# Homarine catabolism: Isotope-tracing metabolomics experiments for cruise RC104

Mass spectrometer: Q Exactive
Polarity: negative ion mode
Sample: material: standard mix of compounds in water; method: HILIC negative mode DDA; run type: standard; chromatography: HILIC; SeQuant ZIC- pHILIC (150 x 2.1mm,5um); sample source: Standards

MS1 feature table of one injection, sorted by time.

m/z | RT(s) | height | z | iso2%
166.956 | 1282 | 1.4e4 | - | -
265.910 | 1282 | 1.2e4 | - | -
147.055 | 1283 | 2.3e4 | - | -
160.909 | 1283 | 1.9e4 | - | -
139.061 | 1283 | 1.7e4 | - | -
158.908 | 1283 | 1.6e4 | - | -
243.100 | 1283 | 1.6e4 | - | -
108.027 | 1283 | 1.2e4 | - | -
61.115 | 1284 | 2.3e4 | - | -
192.077 | 1284 | 1.8e4 | - | -
206.068 | 1284 | 1.7e4 | - | -
252.943 | 1284 | 1.6e4 | - | -
172.070 | 1284 | 1.3e4 | - | -
256.236 | 1285 | 3.6e4 | - | -
212.131 | 1285 | 3.3e4 | - | -
235.121 | 1285 | 2.9e4 | - | -
162.959 | 1285 | 2.0e4 | - | -
293.176 | 1285 | 2.0e4 | - | -
284.268 | 1285 | 1.7e4 | - | -
102.018 | 1285 | 1.5e4 | - | -
211.912 | 1287 | 1.8e4 | - | -
240.937 | 1287 | 1.6e4 | - | -
132.039 | 1287 | 1.6e4 | - | -
215.093 | 1287 | 1.2e4 | - | -
156.907 | 1288 | 5.2e4 | - | -
146.054 | 1288 | 2.9e4 | - | -
152.082 | 1288 | 2.3e4 | - | -
211.073 | 1288 | 1.6e4 | - | -
157.011 | 1288 | 1.5e4 | - | -
71.013 | 1288 | 1.3e4 | - | -
240.089 | 1288 | 1.1e4 | - | -
107.037 | 1289 | 3.1e4 | - | -
148.062 | 1289 | 1.7e4 | - | -
232.924 | 1289 | 1.7e4 | - | -
292.923 | 1289 | 1.6e4 | - | -
163.050 | 1291 | 1.7e4 | - | -
134.960 | 1292 | 2.1e4 | - | -
268.964 | 1292 | 1.3e4 | - | -
99.007 | 1293 | 1.6e4 | - | -
124.014 | 1293 | 1.6e4 | - | -
176.065 | 1293 | 1.2e4 | - | -
171.019 | 1293 | 1.1e4 | - | -
250.906 | 1293 | 1.1e4 | - | -
161.035 | 1293 | 1.0e4 | - | -
234.932 | 1295 | 1.4e4 | - | -
211.917 | 1295 | 1.1e4 | - | -
174.965 | 1296 | 4.5e4 | - | -
180.077 | 1296 | 2.6e4 | - | -
220.916 | 1296 | 1.6e4 | - | -
193.964 | 1296 | 1.4e4 | - | -
88.003 | 1296 | 1.2e4 | - | -
212.237 | 1297 | 2.7e4 | - | -
246.099 | 1297 | 1.8e4 | - | -
112.003 | 1297 | 1.2e4 | - | -
92.974 | 1297 | 1.1e4 | - | -
182.955 | 1297 | 1.1e4 | - | -
61.036 | 1298 | 2.0e4 | - | -
338.896 | 1298 | 1.3e4 | - | -
208.941 | 1300 | 4.4e4 | - | -
124.058 | 1300 | 1.2e4 | - | -
221.067 | 1300 | 1.2e4 | - | -
171.138 | 1301 | 2.2e4 | - | -
109.003 | 1301 | 1.9e4 | - | -
253.902 | 1301 | 1.6e4 | - | -
250.966 | 1301 | 1.3e4 | - | -
246.929 | 1302 | 1.9e4 | - | -
61.020 | 1302 | 1.4e4 | - | -
211.280 | 1304 | 3.8e4 | - | -
214.933 | 1304 | 3.7e4 | - | -
61.998 | 1304 | 2.9e4 | - | -
194.964 | 1304 | 1.6e4 | - | -
293.176 | 1304 | 1.4e4 | - | -
146.096 | 1304 | 1.1e4 | - | -
232.924 | 1304 | 1.1e4 | - | -
141.965 | 1305 | 2.2e4 | - | -
61.115 | 1305 | 2.1e4 | - | -
189.954 | 1305 | 1.0e4 | - | -
338.896 | 1308 | 1.7e4 | - | -
199.170 | 1308 | 1.7e4 | - | -
76.981 | 1308 | 1.3e4 | - | -
122.023 | 1309 | 1.7e4 | - | -
190.942 | 1310 | 2.5e4 | - | -
181.072 | 1310 | 2.0e4 | - | -
211.073 | 1310 | 1.8e4 | - | -
244.084 | 1310 | 1.7e4 | - | -
82.048 | 1310 | 1.5e4 | - | -
96.032 | 1310 | 1.3e4 | - | -
196.072 | 1310 | 1.2e4 | - | -
105.945 | 1310 | 1.1e4 | - | -
61.017 | 1311 | 7.7e4 | - | -
108.027 | 1311 | 1.6e4 | - | -
132.038 | 1311 | 1.3e4 | - | -
332.903 | 1313 | 1.6e4 | - | -
258.100 | 1314 | 1.8e4 | - | -
119.048 | 1314 | 1.6e4 | - | -
152.082 | 1314 | 1.6e4 | - | -
107.060 | 1314 | 1.4e4 | - | -
240.089 | 1314 | 1.3e4 | - | -
134.054 | 1314 | 1.2e4 | - | -
142.061 | 1314 | 1.2e4 | - | -
194.056 | 1314 | 1.1e4 | - | -
194.952 | 1316 | 2.4e4 | - | -
61.004 | 1316 | 1.8e4 | - | -
194.960 | 1316 | 1.3e4 | - | -
160.948 | 1316 | 1.3e4 | - | -
126.066 | 1316 | 1.2e4 | - | -
266.944 | 1316 | 1.1e4 | - | -
109.003 | 1317 | 2.4e4 | - | -
246.099 | 1317 | 2.4e4 | - | -
178.072 | 1317 | 1.8e4 | - | -
220.916 | 1317 | 1.7e4 | - | -
230.068 | 1317 | 1.5e4 | - | -
167.045 | 1317 | 1.4e4 | - | -
131.060 | 1317 | 1.3e4 | - | -
250.954 | 1317 | 1.1e4 | - | -
211.062 | 1318 | 1.5e4 | - | -
121.003 | 1318 | 1.4e4 | - | -
112.003 | 1318 | 1.3e4 | - | -
212.237 | 1320 | 2.3e4 | - | -
61.003 | 1320 | 1.5e4 | - | -
146.096 | 1320 | 1.4e4 | - | -
212.039 | 1320 | 1.1e4 | - | -
212.018 | 1321 | 3.5e4 | - | -
212.133 | 1321 | 2.5e4 | - | -
256.911 | 1321 | 1.9e4 | - | -
221.067 | 1321 | 1.3e4 | - | -
268.964 | 1321 | 1.2e4 | - | -
212.123 | 1322 | 1.2e4 | - | -
212.025 | 1324 | 1.5e4 | - | -
134.046 | 1324 | 1.4e4 | - | -
211.917 | 1324 | 1.4e4 | - | -
63.991 | 1324 | 1.2e4 | - | -
293.176 | 1325 | 1.8e4 | - | -
193.963 | 1325 | 1.2e4 | - | -
160.070 | 1327 | 1.7e4 | - | -
172.070 | 1327 | 1.3e4 | - | -
194.964 | 1327 | 1.3e4 | - | -
230.967 | 1328 | 1.8e4 | - | -
241.907 | 1328 | 1.4e4 | - | -
99.007 | 1328 | 1.3e4 | - | -
322.918 | 1329 | 1.3e4 | - | -
255.100 | 1331 | 1.5e4 | - | -
85.039 | 1332 | 3.2e4 | - | -
115.014 | 1332 | 3.0e4 | - | -
170.046 | 1332 | 1.5e4 | - | -
122.023 | 1332 | 1.2e4 | - | -
143.081 | 1332 | 1.1e4 | - | -
124.014 | 1334 | 1.7e4 | - | -
256.236 | 1334 | 1.7e4 | - | -
131.043 | 1334 | 1.6e4 | - | -
96.027 | 1334 | 1.4e4 | - | -
234.099 | 1334 | 1.1e4 | - | -
61.017 | 1335 | 4.1e4 | - | -
185.046 | 1335 | 1.7e4 | - | -
114.055 | 1335 | 1.5e4 | - | -
93.000 | 1335 | 1.3e4 | - | -
262.908 | 1335 | 1.3e4 | - | -
274.909 | 1335 | 1.2e4 | - | -
134.054 | 1335 | 1.1e4 | - | -
61.017 | 1336 | 6.1e4 | - | -
283.631 | 1336 | 1.9e4 | - | -
170.056 | 1336 | 1.1e4 | - | -
211.067 | 1336 | 1.1e4 | - | -
259.095 | 1336 | 1.1e4 | - | -
206.162 | 1337 | 1.6e4 | - | -
165.018 | 1337 | 1.3e4 | - | -
212.875 | 1337 | 1.3e4 | - | -
61.026 | 1339 | 1.7e4 | - | -
124.059 | 1339 | 1.5e4 | - | -
76.981 | 1339 | 1.4e4 | - | -
166.956 | 1340 | 1.7e4 | - | -
332.903 | 1340 | 1.1e4 | - | -
199.073 | 1341 | 2.3e4 | - | -
266.944 | 1341 | 1.8e4 | - | -
230.068 | 1341 | 1.7e4 | - | -
158.054 | 1341 | 1.5e4 | - | -
172.070 | 1341 | 1.3e4 | - | -
270.941 | 1341 | 1.1e4 | - | -
121.028 | 1343 | 4.3e4 | - | -
114.985 | 1343 | 1.7e4 | - | -
61.003 | 1343 | 1.7e4 | - | -
338.896 | 1343 | 1.6e4 | - | -
99.007 | 1343 | 1.6e4 | - | -
293.176 | 1343 | 1.3e4 | - | -
61.017 | 1345 | 6.6e4 | - | -
212.237 | 1345 | 1.8e4 | - | -
220.916 | 1345 | 1.4e4 | - | -
102.026 | 1347 | 1.3e4 | - | -
162.959 | 1347 | 1.3e4 | - | -
228.927 | 1347 | 1.2e4 | - | -
212.109 | 1347 | 1.1e4 | - | -
211.280 | 1348 | 3.8e4 | - | -
121.059 | 1348 | 1.9e4 | - | -
108.032 | 1348 | 1.6e4 | - | -
156.938 | 1348 | 1.6e4 | - | -
92.013 | 1348 | 1.4e4 | - | -
276.946 | 1348 | 1.1e4 | - | -
93.017 | 1349 | 1.9e4 | - | -
134.054 | 1349 | 1.3e4 | - | -
62.993 | 1351 | 1.1e4 | - | -
